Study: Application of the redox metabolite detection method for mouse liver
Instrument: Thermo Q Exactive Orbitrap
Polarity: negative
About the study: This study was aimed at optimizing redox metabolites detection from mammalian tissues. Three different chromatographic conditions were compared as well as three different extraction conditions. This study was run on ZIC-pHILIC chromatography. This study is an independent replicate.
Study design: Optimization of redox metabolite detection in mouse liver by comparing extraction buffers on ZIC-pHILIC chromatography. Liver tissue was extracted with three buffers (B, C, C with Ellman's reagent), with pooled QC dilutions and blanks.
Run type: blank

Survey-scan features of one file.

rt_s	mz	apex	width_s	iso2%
498	137.967	3.5e4	15	-
498	207.012	3.0e4	12	-
498	144.992	2.9e4	56	-
498	494.258	2.7e4	5	-
498	100.040	2.6e4	11	-
498	130.095	2.0e4	14	-
498	140.035	1.6e4	23	-
500	99.009	8.4e4	8	-
500	208.935	3.8e4	24	-
500	128.997	2.1e4	20	-
501	125.900	2.6e4	12	-
501	96.970	2.6e4	47	-
501	108.022	2.0e4	17	-
501	168.911	2.0e4	18	-
503	149.010	3.1e4	39	-
503	163.040	2.9e4	54	-
503	223.077	2.9e4	8	-
503	83.014	2.7e4	59	-
503	179.035	1.9e4	15	-
503	280.207	1.7e4	12	-
503	109.029	1.6e4	24	-
504	123.045	3.0e4	33	-
504	138.056	2.9e4	20	-
504	155.002	2.9e4	17	-
504	116.035	2.1e4	69	-
504	344.853	2.0e4	18	-
505	514.284	9.9e4	5	-
505	364.991	8.8e4	3	-
505	424.982	8.1e4	5	-
505	324.988	5.9e4	3	-
505	306.985	5.4e4	3	-
506	149.061	3.3e4	80	-
506	108.045	2.2e4	32	-
506	139.999	2.0e4	12	-
506	139.040	1.9e4	9	-
506	186.115	1.7e4	6	-
507	312.914	2.8e4	27	-
507	116.072	2.3e4	29	-
507	148.962	2.1e4	8	-
507	167.108	1.9e4	9	-
507	306.859	1.7e4	12	-
509	99.009	9.0e4	6	-
509	90.934	3.6e4	189	-
509	220.936	2.5e4	5	-
509	234.932	2.5e4	11	-
509	192.103	2.3e4	14	-
509	168.949	2.0e4	51	-
509	197.082	2.0e4	27	-
509	299.044	1.7e4	15	-
510	270.252	2.0e4	12	-
510	167.071	1.8e4	14	-
510	165.056	1.8e4	11	-
510	245.103	1.7e4	8	-
510	264.899	1.6e4	6	-
512	512.269	5.5e4	6	-
512	494.258	3.3e4	3	-
512	478.263	3.1e4	8	-
512	460.253	2.8e4	6	-
512	280.983	2.5e4	5	-
512	410.966	2.5e4	5	-
512	280.236	2.5e4	6	-
512	124.040	2.5e4	36	-
512	269.212	2.1e4	8	-
512	126.020	2.1e4	15	-
512	227.129	2.1e4	12	-
512	421.227	1.8e4	3	-
512	172.106	1.8e4	62	-
512	353.201	1.7e4	9	-
513	257.981	8.6e4	3	-
513	335.017	3.1e4	3	-
513	426.937	1.9e4	5	-
513	295.885	6.4e4	5	-
513	297.883	4.8e4	5	-
513	146.966	3.4e4	6	-
513	187.061	3.1e4	255	-
513	111.020	2.9e4	51	-
513	139.015	2.7e4	20	-
513	240.888	2.5e4	24	-
513	183.139	2.5e4	38	-
513	107.934	2.3e4	20	-
513	125.024	2.1e4	8	-
513	179.035	2.0e4	14	-
513	164.035	1.9e4	9	-
513	114.936	1.8e4	9	-
513	310.902	1.7e4	11	-
513	290.987	1.7e4	6	-
515	120.045	2.1e4	14	-
515	155.947	2.0e4	20	-
515	197.097	1.7e4	8	-
516	99.009	9.3e4	6	-
518	298.156	2.2e4	11	-
518	239.129	1.6e4	9	-
519	136.863	2.1e4	15	-
519	128.997	2.0e4	26	-
519	270.252	2.0e4	5	-
519	80.012	1.8e4	18	-
519	148.962	1.7e4	6	-
520	478.263	2.7e4	9	-
521	496.274	8.0e4	3	-
521	295.885	7.1e4	4	-
